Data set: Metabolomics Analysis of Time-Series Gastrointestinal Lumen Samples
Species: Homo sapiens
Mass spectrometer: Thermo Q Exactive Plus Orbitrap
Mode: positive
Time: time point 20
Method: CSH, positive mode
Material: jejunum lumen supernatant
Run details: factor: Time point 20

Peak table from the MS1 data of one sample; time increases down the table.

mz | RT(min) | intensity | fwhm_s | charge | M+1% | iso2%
252.0468 | 1.52 | 9.9e4 | 10 | - | - | -
196.1808 | 1.53 | 1.6e5 | 3 | - | - | -
210.0592 | 1.53 | 1.0e5 | 6 | - | - | -
135.1021 | 1.56 | 5.5e5 | 4 | - | - | -
434.0188 | 1.56 | 1.1e5 | 9 | - | - | -
135.0810 | 1.56 | 1.0e5 | 3 | - | - | -
431.3863 | 1.56 | 9.6e4 | 3 | - | - | -
460.8699 | 1.56 | 9.4e4 | 14 | - | - | -
170.1182 | 1.57 | 2.7e5 | 4 | - | - | -
425.2165 | 1.57 | 2.1e5 | 3 | - | - | -
374.3030 | 1.57 | 1.6e5 | 3 | 1 | 22 | -
153.0917 | 1.57 | 1.1e5 | 4 | - | - | -
414.8701 | 1.57 | 8.8e4 | 7 | - | - | -
352.2472 | 1.58 | 3.9e5 | 3 | 1 | 24 | -
448.2925 | 1.58 | 3.4e5 | 3 | 1 | 27 | -
403.2344 | 1.58 | 1.9e5 | 3 | - | - | -
172.1340 | 1.58 | 1.8e5 | 3 | - | - | -
417.3702 | 1.58 | 1.4e5 | 3 | - | - | -
398.8994 | 1.58 | 8.7e4 | 4 | - | - | -
196.1599 | 1.58 | 1.4e5 | 58 | - | - | -
436.2841 | 1.58 | 1.3e5 | 5 | - | - | -
678.4817 | 1.60 | 1.3e5 | 3 | - | - | -
130.5869 | 1.60 | 1.3e5 | 4 | - | - | -
612.3274 | 1.60 | 1.2e5 | 3 | - | - | -
634.4551 | 1.61 | 1.7e5 | 4 | 1 | 37 | -
196.1808 | 1.61 | 1.5e5 | 5 | - | - | -
380.2599 | 1.61 | 1.1e5 | 3 | - | - | -
466.8871 | 1.62 | 1.1e5 | 6 | - | - | -
440.3751 | 1.62 | 5.2e5 | 4 | - | - | -
590.4289 | 1.62 | 5.2e5 | 4 | 1 | 43 | -
548.3732 | 1.62 | 2.0e5 | 3 | - | - | -
426.3594 | 1.63 | 2.1e5 | 4 | 1 | 17 | -
183.1024 | 1.63 | 1.3e5 | 4 | - | - | -
196.2199 | 1.63 | 9.6e4 | 6 | - | - | -
227.1286 | 1.64 | 4.9e5 | 4 | - | - | -
214.0304 | 1.64 | 3.8e5 | 7 | - | - | -
353.2701 | 1.64 | 3.6e5 | 3 | 1 | 25 | -
530.4074 | 1.64 | 2.0e5 | 3 | 1 | 37 | -
121.0653 | 1.64 | 1.8e5 | 3 | - | - | -
470.3860 | 1.64 | 1.6e5 | 3 | - | - | -
484.4018 | 1.65 | 4.5e5 | 4 | 1 | 28 | -
463.3046 | 1.65 | 2.3e5 | 3 | - | - | -
441.3225 | 1.65 | 2.2e5 | 3 | - | - | -
454.3909 | 1.65 | 1.8e5 | 3 | - | - | -
271.1553 | 1.65 | 1.7e5 | 4 | - | - | -
498.4174 | 1.65 | 1.6e5 | 4 | 1 | 26 | -
532.3393 | 1.65 | 1.4e5 | 4 | - | - | -
196.1800 | 1.65 | 1.4e5 | 8 | - | - | -
384.3124 | 1.65 | 1.4e5 | 3 | - | - | -
441.3787 | 1.65 | 1.4e5 | 3 | - | - | -
299.2594 | 1.65 | 9.3e4 | 5 | - | - | -
480.3465 | 1.65 | 2.7e5 | 5 | 1 | 33 | -
365.2905 | 1.65 | 1.1e5 | 3 | - | - | -
324.8945 | 1.65 | 8.9e4 | 4 | - | - | -
214.1435 | 1.66 | 1.9e5 | 2 | - | - | -
214.0675 | 1.66 | 1.2e5 | 6 | - | - | -
526.3161 | 1.67 | 2.7e5 | 8 | - | - | -
214.0713 | 1.68 | 2.0e5 | 5 | - | - | -
141.1392 | 1.68 | 1.5e5 | 11 | - | - | -
188.1288 | 1.68 | 1.4e5 | 4 | - | - | -
635.4698 | 1.69 | 5.1e5 | 2 | 1 | 41 | -
352.2472 | 1.69 | 4.6e5 | 3 | 1 | 20 | -
172.1339 | 1.69 | 3.2e5 | 4 | - | - | -
387.2071 | 1.69 | 3.0e5 | 3 | 1 | 23 | -
455.1948 | 1.69 | 2.6e5 | 3 | 1 | 26 | -
657.5506 | 1.69 | 1.6e5 | 2 | - | - | -
634.4743 | 1.69 | 1.2e5 | 2 | - | - | -
431.3859 | 1.69 | 1.2e5 | 2 | - | - | -
374.3028 | 1.69 | 1.2e5 | 3 | - | - | -
417.3704 | 1.69 | 1.1e5 | 3 | - | - | -
437.3474 | 1.69 | 9.8e4 | 2 | - | - | -
445.1659 | 1.69 | 8.9e4 | 3 | - | - | -
303.2543 | 1.70 | 3.3e5 | 3 | - | - | -
627.4836 | 1.70 | 2.8e5 | 3 | 1 | 37 | -
285.2435 | 1.70 | 2.3e5 | 4 | - | - | -
170.1182 | 1.70 | 1.2e5 | 3 | - | - | -
362.9278 | 1.70 | 1.0e5 | 11 | - | - | -
523.1823 | 1.70 | 1.0e5 | 3 | - | - | -
214.1480 | 1.71 | 5.1e5 | 19 | - | - | -
196.1799 | 1.71 | 1.5e5 | 22 | - | - | -
482.3626 | 1.72 | 3.8e5 | 4 | 1 | 26 | -
438.2996 | 1.72 | 1.5e5 | 4 | - | - | -
198.1792 | 1.72 | 1.3e5 | 4 | - | - | -
341.2105 | 1.72 | 1.3e5 | 3 | - | - | -
424.8985 | 1.72 | 1.3e5 | 9 | - | - | -
284.3325 | 1.72 | 4.3e5 | 3 | 1 | 26 | -
346.8823 | 1.72 | 1.5e5 | 19 | - | - | -
214.1129 | 1.72 | 1.3e5 | 10 | - | - | -
196.1218 | 1.72 | 9.4e4 | 13 | - | - | -
214.1448 | 1.73 | 3.2e5 | 3 | - | - | -
214.0681 | 1.73 | 1.6e5 | 4 | - | - | -
196.1189 | 1.73 | 1.1e5 | 5 | - | - | -
302.1417 | 1.73 | 9.1e4 | 7 | - | - | -
214.0748 | 1.74 | 4.0e5 | 25 | - | - | -
196.1622 | 1.74 | 1.3e5 | 20 | - | - | -
158.9648 | 1.74 | 9.2e4 | 7 | - | - | -
376.2557 | 1.74 | 8.8e4 | 3 | - | - | -
491.2941 | 1.75 | 1.1e5 | 3 | - | - | -
196.1566 | 1.75 | 9.5e4 | 11 | - | - | -
252.0469 | 1.75 | 1.1e5 | 3 | - | - | -
139.1236 | 1.76 | 5.0e5 | 4 | - | - | -
341.2105 | 1.78 | 9.1e4 | 3 | - | - | -
548.3734 | 1.79 | 1.6e5 | 4 | 1 | 49 | -
402.3595 | 1.80 | 3.7e5 | 3 | 1 | 20 | -
308.2597 | 1.80 | 1.7e5 | 3 | - | - | -
668.3144 | 1.80 | 1.4e5 | 4 | - | - | -
594.3101 | 1.80 | 1.4e5 | 4 | 1 | 45 | -
366.3016 | 1.80 | 1.2e5 | 3 | - | - | -
127.5868 | 1.81 | 4.3e5 | 4 | - | - | -
303.2543 | 1.81 | 3.5e5 | 3 | 1 | 9 | -
127.5898 | 1.81 | 2.9e5 | 3 | - | - | -
307.2282 | 1.81 | 2.2e5 | 4 | 1 | 18 | -
285.2434 | 1.81 | 2.0e5 | 2 | - | - | -
635.4700 | 1.81 | 1.9e5 | 3 | - | - | -
548.3142 | 1.81 | 1.6e5 | 3 | - | - | -
590.2983 | 1.81 | 1.5e5 | 3 | - | - | -
658.5463 | 1.81 | 1.4e5 | 2 | - | - | -
455.1948 | 1.81 | 1.4e5 | 3 | - | - | -
510.5683 | 1.81 | 1.3e5 | 3 | - | - | -
387.2074 | 1.81 | 1.2e5 | 3 | - | - | -
627.4830 | 1.81 | 1.2e5 | 3 | - | - | -
127.8377 | 1.81 | 1.1e5 | 4 | - | - | -
523.1826 | 1.81 | 1.0e5 | 3 | - | - | -
600.3273 | 1.81 | 4.5e5 | 3 | 1 | 23 | -
369.3491 | 1.81 | 1.8e5 | 2 | - | - | -
346.2732 | 1.81 | 1.7e5 | 3 | - | - | -
730.2854 | 1.81 | 1.0e5 | 3 | - | - | -
662.2982 | 1.81 | 9.4e4 | 3 | - | - | -
135.1021 | 1.82 | 5.7e5 | 3 | - | - | -
159.0272 | 1.83 | 9.8e4 | 10 | - | - | -
196.1564 | 1.83 | 9.0e4 | 6 | - | - | -
196.1808 | 1.84 | 1.7e5 | 18 | - | - | -
215.1058 | 1.84 | 9.8e4 | 38 | - | - | -
158.0352 | 1.84 | 9.1e4 | 31 | - | - | -
468.3108 | 1.85 | 2.1e5 | 3 | 1 | 29 | -
214.1510 | 1.87 | 3.1e5 | 5 | - | - | -
412.3438 | 1.87 | 1.2e5 | 5 | - | - | -
384.3125 | 1.88 | 2.7e5 | 5 | - | - | -
351.2516 | 1.88 | 2.4e5 | 3 | - | - | -
508.3784 | 1.88 | 3.7e5 | 4 | 1 | 27 | -
326.3796 | 1.88 | 3.5e5 | 4 | 1 | 25 | -
472.3653 | 1.88 | 1.9e5 | 5 | 1 | 32 | -
214.0680 | 1.88 | 1.7e5 | 4 | - | - | -
688.5235 | 1.88 | 1.1e5 | 3 | - | - | -
428.3389 | 1.89 | 3.7e5 | 5 | 1 | 21 | -
644.4974 | 1.89 | 1.8e5 | 3 | 1 | 49 | -
464.3153 | 1.89 | 9.0e4 | 3 | - | - | -
214.0307 | 1.90 | 4.2e5 | 9 | - | - | -
600.4706 | 1.90 | 2.7e5 | 3 | 1 | 33 | -
350.8940 | 1.90 | 1.0e5 | 15 | - | - | -
556.4442 | 1.91 | 2.7e5 | 3 | 1 | 38 | -
214.1129 | 1.91 | 1.2e5 | 4 | - | - | -
324.8945 | 1.91 | 9.1e4 | 14 | - | - | -
135.1021 | 1.92 | 5.6e5 | 5 | - | - | -
512.4176 | 1.93 | 3.4e5 | 3 | 1 | 34 | -
286.3116 | 1.93 | 1.4e5 | 4 | - | - | -
424.3648 | 1.94 | 4.5e5 | 3 | 1 | 22 | -
468.3914 | 1.94 | 4.1e5 | 3 | 1 | 30 | -
398.8991 | 1.94 | 9.5e4 | 10 | - | - | -
466.8870 | 1.94 | 8.8e4 | 5 | - | - | -
214.0644 | 1.94 | 8.7e4 | 6 | - | - | -
214.1444 | 1.94 | 2.7e5 | 3 | - | - | -
460.8698 | 1.94 | 1.1e5 | 11 | - | - | -
380.3385 | 1.95 | 3.3e5 | 3 | 1 | 21 | -
214.1506 | 1.95 | 3.2e5 | 3 | - | - | -
336.3275 | 1.95 | 9.9e4 | 3 | - | - | -
399.3960 | 1.95 | 8.7e4 | 2 | - | - | -
339.2519 | 1.96 | 2.6e5 | 4 | - | - | -
336.3120 | 1.96 | 1.9e5 | 3 | - | - | -
319.2857 | 1.96 | 1.5e5 | 2 | - | - | -
275.2592 | 1.96 | 1.3e5 | 3 | - | - | -
320.3174 | 1.96 | 1.0e5 | 3 | - | - | -
434.0185 | 1.97 | 1.0e5 | 11 | - | - | -
135.1021 | 1.97 | 4.9e5 | 5 | - | - | -
356.9108 | 1.97 | 2.7e5 | 60 | - | - | -
214.1444 | 1.98 | 2.9e5 | 1 | - | - | -
158.0352 | 1.98 | 1.0e5 | 14 | - | - | -
450.3230 | 1.98 | 8.9e4 | 3 | - | - | -
351.2518 | 1.99 | 4.3e5 | 4 | 1 | 22 | -
412.3437 | 1.99 | 9.9e4 | 3 | - | - | -
462.3809 | 2.00 | 1.2e5 | 2 | - | - | -
159.0273 | 2.00 | 9.9e4 | 7 | - | - | -
139.1235 | 2.01 | 5.7e5 | 23 | - | - | -
196.2196 | 2.01 | 9.5e4 | 9 | - | - | -
510.4387 | 2.01 | 9.9e4 | 2 | - | - | -
214.0360 | 2.02 | 3.6e5 | 3 | - | - | -
322.2754 | 2.02 | 2.5e5 | 3 | 1 | 11 | -
425.2679 | 2.02 | 1.9e5 | 3 | 1 | 31 | -
214.1199 | 2.02 | 1.1e5 | 4 | - | - | -
214.0643 | 2.03 | 1.1e5 | 4 | - | - | -
198.1785 | 2.03 | 1.7e5 | 6 | - | - | -
524.3733 | 2.05 | 4.2e5 | 4 | 1 | 32 | -
425.3005 | 2.05 | 9.4e4 | 3 | - | - | -
374.3043 | 2.06 | 8.8e4 | 3 | - | - | -
135.1021 | 2.07 | 5.1e5 | 4 | - | - | -
351.2516 | 2.07 | 3.7e5 | 4 | 1 | 19 | -
214.1443 | 2.07 | 2.9e5 | 1 | - | - | -
397.3804 | 2.07 | 9.6e4 | 4 | - | - | -
352.3223 | 2.08 | 1.8e5 | 4 | 1 | 15 | -
403.3544 | 2.09 | 1.3e5 | 3 | - | - | -
